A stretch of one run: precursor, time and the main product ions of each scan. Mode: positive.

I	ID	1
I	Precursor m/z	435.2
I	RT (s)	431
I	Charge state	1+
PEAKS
120.2[49]
128.1[44]
128.2[46]
191.5[43]
191.5[45]
200.7[50]
223.2[123]
241.2[91]
259.2[123]
283.7[110]
341.5[150]
343.3[52]
399.2[778]
417.2[999]

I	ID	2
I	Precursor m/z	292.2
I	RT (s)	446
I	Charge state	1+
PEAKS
85.4[190]
91.7[223]
91.7[165]
91.7[161]
91.7[150]
91.8[145]
143.0[152]
173.1[179]
191.4[159]
191.5[154]
200.7[178]
262.8[144]
275.1[999]
283.7[367]

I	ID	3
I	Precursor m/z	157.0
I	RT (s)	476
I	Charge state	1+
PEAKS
53.6[426]
53.6[335]
53.7[471]
53.7[320]
53.7[276]
68.9[241]
68.9[297]
69.0[182]
85.0[999]
85.4[288]
91.7[260]
117.1[352]
131.1[583]
143.0[185]

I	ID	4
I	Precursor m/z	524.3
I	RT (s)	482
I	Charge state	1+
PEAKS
143.0[96]
155.1[229]
173.1[312]
191.4[95]
200.7[106]
277.2[296]
283.7[209]
295.2[999]
313.2[585]
341.5[270]
467.2[179]
471.3[383]
489.3[307]
507.3[97]

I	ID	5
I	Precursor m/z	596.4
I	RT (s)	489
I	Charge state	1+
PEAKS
191.3[115]
191.4[121]
191.8[112]
200.7[121]
204.1[999]
239.5[115]
262.8[117]
283.7[277]
341.4[319]
343.3[137]
467.2[247]
474.9[113]
572.1[251]
578.4[604]

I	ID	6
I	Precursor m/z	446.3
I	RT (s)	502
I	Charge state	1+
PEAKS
191.3[49]
200.7[43]
271.2[57]
283.7[111]
307.2[287]
317.2[80]
325.3[497]
335.2[334]
341.5[136]
353.2[999]
371.3[492]
410.3[153]
428.3[237]
430.1[72]

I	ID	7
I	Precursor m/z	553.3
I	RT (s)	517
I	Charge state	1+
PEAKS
187.1[192]
201.2[405]
211.1[131]
229.2[225]
261.1[66]
283.7[90]
331.2[741]
341.5[135]
376.2[999]
390.3[129]
392.3[459]
424.3[546]
467.2[107]
535.3[69]

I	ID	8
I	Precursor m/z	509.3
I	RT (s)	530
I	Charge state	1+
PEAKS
143.0[47]
191.3[37]
191.4[35]
191.4[53]
191.8[51]
200.7[45]
239.6[37]
255.2[162]
262.8[46]
283.7[95]
341.5[129]
343.2[50]
431.2[999]
467.2[90]

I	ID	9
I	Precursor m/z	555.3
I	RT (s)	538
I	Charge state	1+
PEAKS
189.2[365]
203.2[415]
213.2[145]
231.2[279]
249.2[71]
283.7[72]
333.2[999]
341.5[101]
378.3[997]
392.3[141]
394.3[417]
426.3[519]
480.7[79]
537.3[67]

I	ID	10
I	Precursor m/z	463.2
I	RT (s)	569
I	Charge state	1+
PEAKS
165.1[20]
191.1[130]
205.1[301]
245.2[64]
283.7[29]
285.2[36]
287.2[999]
297.2[23]
341.5[41]
367.1[49]
409.2[27]
427.2[59]
445.2[102]

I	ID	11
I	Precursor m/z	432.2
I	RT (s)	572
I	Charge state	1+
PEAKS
120.2[145]
128.1[107]
143.0[157]
191.3[159]
191.4[109]
191.5[103]
191.8[158]
200.7[125]
262.8[123]
283.7[245]
307.7[113]
341.5[385]
343.3[127]
387.2[999]

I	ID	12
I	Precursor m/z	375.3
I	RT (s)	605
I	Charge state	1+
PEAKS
91.7[37]
91.7[32]
91.8[48]
120.2[32]
128.1[31]
128.1[32]
143.0[33]
191.4[31]
191.4[35]
200.7[38]
211.2[231]
283.7[70]
313.2[999]
341.5[104]

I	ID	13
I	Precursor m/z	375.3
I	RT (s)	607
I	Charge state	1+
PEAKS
91.7[43]
91.8[45]
91.8[48]
111.1[37]
120.2[45]
128.2[37]
191.4[37]
191.8[48]
200.7[47]
211.2[217]
283.7[102]
313.2[999]
341.5[103]
343.3[37]

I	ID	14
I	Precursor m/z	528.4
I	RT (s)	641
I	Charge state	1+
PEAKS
143.0[135]
191.4[123]
191.5[123]
191.5[132]
191.8[151]
200.7[153]
207.7[122]
239.5[133]
262.8[131]
283.7[287]
341.6[411]
343.3[146]
467.2[289]
511.4[999]

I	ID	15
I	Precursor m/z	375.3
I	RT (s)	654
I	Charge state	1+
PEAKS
91.7[166]
91.7[115]
91.8[135]
120.2[137]
143.0[163]
191.4[117]
191.8[130]
200.7[145]
211.2[248]
262.8[130]
283.7[244]
313.2[999]
341.6[334]
343.3[115]

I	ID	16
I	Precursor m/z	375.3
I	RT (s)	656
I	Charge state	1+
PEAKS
91.7[185]
91.7[124]
91.8[118]
120.2[141]
128.1[125]
143.0[135]
191.5[120]
191.8[125]
200.7[173]
211.2[260]
239.6[120]
283.7[267]
313.2[999]
341.6[398]

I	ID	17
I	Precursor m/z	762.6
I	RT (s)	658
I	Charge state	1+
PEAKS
200.7[207]
239.5[135]
262.8[156]
283.7[371]
307.7[144]
341.4[99]
341.6[469]
341.7[144]
343.3[174]
467.2[373]
474.9[175]
572.1[364]
672.8[307]
745.5[999]

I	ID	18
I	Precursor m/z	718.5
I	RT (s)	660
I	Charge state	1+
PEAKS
191.4[127]
191.5[155]
191.6[98]
191.8[114]
200.7[139]
239.5[108]
283.7[243]
341.6[367]
343.3[123]
467.2[247]
572.1[240]
620.4[97]
672.8[256]
701.5[999]

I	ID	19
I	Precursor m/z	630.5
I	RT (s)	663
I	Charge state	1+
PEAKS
191.4[49]
191.4[54]
191.5[53]
191.8[50]
200.7[47]
239.5[43]
243.2[50]
283.7[108]
287.3[76]
341.6[136]
459.3[98]
467.2[92]
572.1[97]
613.5[999]

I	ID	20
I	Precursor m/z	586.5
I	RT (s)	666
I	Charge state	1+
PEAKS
191.4[47]
191.4[51]
191.6[42]
191.8[52]
200.7[40]
243.2[43]
283.7[101]
287.3[53]
341.5[134]
415.3[87]
467.2[82]
474.9[44]
569.4[999]
572.1[100]

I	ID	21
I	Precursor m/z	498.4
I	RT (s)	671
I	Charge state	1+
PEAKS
128.2[50]
143.0[50]
191.4[53]
191.5[49]
191.7[54]
191.8[57]
200.7[53]
239.5[49]
283.7[120]
341.5[160]
343.3[52]
467.2[104]
474.9[45]
481.4[999]

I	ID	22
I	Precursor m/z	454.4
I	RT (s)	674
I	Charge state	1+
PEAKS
128.1[135]
143.0[109]
173.1[152]
191.4[123]
191.4[131]
191.5[116]
191.6[139]
200.7[135]
262.8[140]
283.7[251]
341.6[394]
343.2[110]
353.2[243]
437.3[999]

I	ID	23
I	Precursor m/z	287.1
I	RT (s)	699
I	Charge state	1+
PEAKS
68.9[107]
68.9[163]
68.9[114]
68.9[179]
69.0[118]
69.0[122]
85.4[149]
91.8[123]
120.2[112]
177.1[999]
191.8[133]
200.7[142]
262.8[126]
283.7[203]

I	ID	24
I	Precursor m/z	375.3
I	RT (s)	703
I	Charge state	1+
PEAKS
91.7[159]
91.8[150]
91.8[164]
91.8[144]
128.2[136]
191.0[246]
191.0[164]
200.7[160]
211.2[196]
262.8[136]
283.7[313]
313.2[999]
341.6[283]
343.2[143]

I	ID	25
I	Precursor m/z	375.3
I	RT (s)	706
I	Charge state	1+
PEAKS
91.7[136]
91.8[136]
91.8[113]
120.2[123]
128.2[123]
191.4[113]
191.8[106]
207.6[105]
211.2[209]
262.8[109]
283.7[232]
313.2[999]
341.5[313]
343.3[119]

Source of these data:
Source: Homo sapiens
Mass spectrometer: LTQ Orbitrap
Study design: Postprandial urine metabolomics in a randomized, single-blinded, two-arm trial of bilberry (Vaccinium myrtillus) and blueberry (Vaccinium corymbosum) supplements. Urine was collected at baseline and several times after intake to follow metabolite kinetics. The data were used to test feature-based molecular networking with nutrition-specific spectral libraries.
Method: positive ionization, DDA, LTQ Orbitrap
Material: urine
Treatment: bilberry (Vaccinium myrtillus) supplement
Time: 360 min
Title: FBMN Bilberry Blueberry Intervention Human Trial Urine
Tags: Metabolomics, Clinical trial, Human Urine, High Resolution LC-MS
